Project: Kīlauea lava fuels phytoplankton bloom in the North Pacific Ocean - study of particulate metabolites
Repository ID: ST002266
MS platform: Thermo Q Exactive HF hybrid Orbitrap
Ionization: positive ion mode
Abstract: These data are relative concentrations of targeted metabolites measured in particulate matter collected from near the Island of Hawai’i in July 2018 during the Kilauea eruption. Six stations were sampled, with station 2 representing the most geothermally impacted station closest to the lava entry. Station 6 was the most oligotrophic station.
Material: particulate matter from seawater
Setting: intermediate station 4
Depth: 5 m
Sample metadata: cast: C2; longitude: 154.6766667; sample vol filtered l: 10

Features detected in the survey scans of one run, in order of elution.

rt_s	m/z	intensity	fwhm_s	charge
728	486.2426	4.0e4	3	-
728	240.1614	1.3e5	3	2
728	341.3050	1.2e5	3	1
728	443.2681	7.4e4	2	-
728	248.1476	3.9e4	3	-
729	376.3422	3.8e4	3	-
730	131.0350	5.3e4	3	-
731	169.9773	2.5e5	94	-
731	156.9906	1.2e5	3	-
731	102.0916	8.3e4	2	-
731	95.0496	7.7e4	6	-
732	111.5379	4.3e4	4	-
732	124.0411	8.4e4	2	-
733	428.3372	6.6e4	3	1
733	394.8275	4.3e4	192	-
734	199.9880	4.1e5	3	-
734	156.9906	1.4e5	5	-
734	111.0205	5.3e5	26	-
734	188.5634	1.0e5	6	-
735	211.9876	6.8e4	204	-
735	340.8154	4.8e4	149	-
735	111.5379	3.6e4	3	-
736	95.0496	7.6e4	8	-
737	271.2743	8.3e5	3	1
737	124.0413	8.2e4	5	-
737	103.9559	2.4e5	19	-
737	131.0349	3.7e4	4	-
739	91.0296	1.4e5	152	-
739	102.0416	4.8e4	2	-
740	124.0414	7.9e4	6	-
741	156.9905	1.1e5	1	-
741	95.0496	7.8e4	4	-
741	131.0350	4.3e4	3	-
741	323.8832	9.9e4	327	-
741	169.0087	4.5e4	14	-
742	111.5222	5.2e4	21	-
742	131.0350	4.4e4	3	-
743	199.9880	3.9e5	6	-
743	215.9800	3.0e5	138	-
743	284.2947	2.5e5	3	1
743	102.0420	4.2e4	5	-
744	156.9906	1.3e5	4	-
744	212.9858	4.0e4	27	-
744	222.6079	4.9e4	7	-
745	114.0174	4.2e4	9	-
745	183.0099	4.3e4	64	-
745	124.0415	7.1e4	3	-
745	141.9835	5.0e4	49	-
745	102.0423	3.9e4	3	-
746	102.0263	3.9e4	3	-
746	95.0496	6.7e4	5	-
747	111.5378	3.8e4	3	-
748	124.0413	7.1e4	4	-
748	156.9906	1.3e5	4	-
749	172.9563	4.6e5	10	1
749	199.9880	3.8e5	5	-
750	197.0201	5.6e4	20	-
750	102.0258	4.6e4	13	-
750	169.0088	4.5e4	73	-
751	103.9559	2.5e5	11	-
751	130.5334	3.8e5	372	-
752	156.9906	1.4e5	10	-
752	293.9304	4.5e4	137	-
752	102.0917	1.0e5	21	-
752	189.0596	4.6e4	3	-
753	188.5634	1.3e5	20	-
753	554.1761	3.7e4	2	-
753	95.0496	8.5e4	43	-
753	124.0413	7.9e4	4	-
753	310.3104	3.8e4	4	-
753	102.0916	9.7e4	2	-
754	222.6070	5.3e4	11	-
754	95.0443	2.8e5	153	-
755	214.9862	6.5e4	51	-
755	131.0350	5.1e4	3	-
755	102.0917	1.1e5	3	-
755	172.9564	4.5e5	10	-
755	124.0413	7.7e4	5	-
756	102.0424	4.6e4	13	-
756	144.9962	3.6e4	13	-
757	111.0205	4.5e5	2	-
757	141.9835	4.9e4	54	-
757	131.0351	4.6e4	3	-
757	228.1957	3.9e4	3	-
758	102.0917	9.1e4	2	-
758	103.9559	2.3e5	2	-
760	111.0205	3.8e5	3	-
761	102.0427	3.6e4	6	-
762	111.0205	4.0e5	5	-
762	297.2788	9.7e4	4	-
762	360.3107	4.4e4	3	-
762	674.4629	5.2e5	3	1
762	103.9559	2.4e5	11	-
762	657.4362	9.2e4	3	1
762	175.9131	5.0e4	108	-
762	348.1952	4.4e4	2	-
763	545.3112	1.1e5	3	1
763	601.3739	5.1e4	2	-
763	679.4184	4.6e4	3	1
763	489.2486	4.2e4	3	-
763	527.3005	4.2e4	3	-
763	323.1852	3.7e4	3	-
763	433.1859	3.5e4	2	-
763	156.9906	1.1e5	6	-
764	226.1801	4.8e4	3	-
764	384.3473	2.8e5	3	1
764	228.1958	1.0e5	3	-
764	124.0412	9.1e4	10	-
764	222.6085	4.7e4	6	-
765	172.9564	3.8e5	10	-
765	338.3416	2.3e5	3	1
765	244.1907	4.2e4	3	-
767	111.0206	4.0e5	5	-
770	124.0413	8.2e4	4	-
771	224.9885	4.1e4	79	-
771	197.0201	4.4e4	7	-
772	474.3135	1.0e5	3	1
772	188.5634	9.3e4	9	-
772	131.0350	3.6e4	3	-
772	124.0423	6.7e4	1	-
773	111.5380	4.7e4	6	-
777	102.0917	1.0e5	17	-
777	111.0205	4.2e5	13	-
777	103.9559	2.8e5	12	-
777	371.3156	5.1e4	3	-
777	156.9906	1.0e5	8	-
778	197.0200	4.6e4	3	-
778	131.0350	3.9e4	10	-
779	172.9564	3.7e5	60	1
779	188.5634	1.2e5	6	-
779	124.0428	6.7e4	3	-
779	209.0767	5.7e4	9	-
779	119.0687	3.6e5	566	-
779	215.0894	1.0e5	22	-
779	222.6074	4.9e4	8	-
779	141.0005	4.3e5	338	-
780	111.5220	4.3e4	10	-
780	224.9713	5.0e4	249	-
781	124.0426	6.9e4	1	-
781	197.0199	4.7e4	4	-
782	103.9559	2.2e5	1	-
782	111.0205	3.9e5	1	-
782	209.0768	6.8e4	3	-
783	218.9367	4.6e4	135	-
783	131.0350	4.7e4	8	-
785	103.9559	2.4e5	11	-
786	209.9873	2.4e5	436	-
786	91.0296	1.4e5	32	-
786	102.0917	1.0e5	9	-
787	111.0205	3.8e5	5	-
787	391.2843	3.4e5	3	1
788	156.9906	1.1e5	15	-
788	111.5380	4.2e4	4	-
788	199.0139	1.5e5	409	-
788	111.5222	4.4e4	8	-
789	111.0205	3.8e5	2	-
789	197.0201	4.7e4	10	-
789	102.0917	9.8e4	14	-
789	628.1947	3.9e4	2	-
790	222.6082	4.7e4	5	-
790	111.0206	4.0e5	2	-
791	216.9397	2.4e5	402	-
792	124.0412	7.7e4	13	-
793	111.5221	4.1e4	4	-
794	103.9559	2.3e5	3	-
795	95.0496	6.4e4	34	-
795	222.6087	4.5e4	3	-
795	98.5125	2.4e5	7	-
795	156.9906	9.5e4	3	-
795	111.5221	4.2e4	3	-
796	143.0604	2.8e5	353	-
799	197.0201	4.2e4	8	-
799	214.9862	5.5e4	50	-
800	222.6085	4.4e4	7	-
801	91.0296	1.4e5	22	-
801	103.9559	2.4e5	5	-
802	156.9906	1.0e5	32	-
802	124.0415	6.0e4	3	-
803	111.0205	3.7e5	3	-
803	98.5125	2.3e5	77	-
803	197.0200	3.9e4	3	-
804	131.0350	3.8e4	8	-
806	95.0443	2.6e5	17	-
806	124.0414	6.8e4	3	-
806	111.0205	3.9e5	2	-
806	197.0201	3.8e4	4	-
806	111.5411	1.8e5	92	-
807	111.5380	3.8e4	10	-
808	222.6087	4.3e4	13	-
809	111.0205	3.8e5	2	-
809	111.5221	4.0e4	11	-
809	103.9559	2.4e5	8	-
809	131.0350	4.2e4	3	-
810	111.0205	3.6e5	4	-
811	111.5222	4.6e4	11	-
811	419.3156	4.5e4	8	-
812	124.0413	6.9e4	5	-
813	197.0201	4.5e4	5	-
814	111.0205	4.1e5	7	-
814	103.9558	2.4e5	2	-
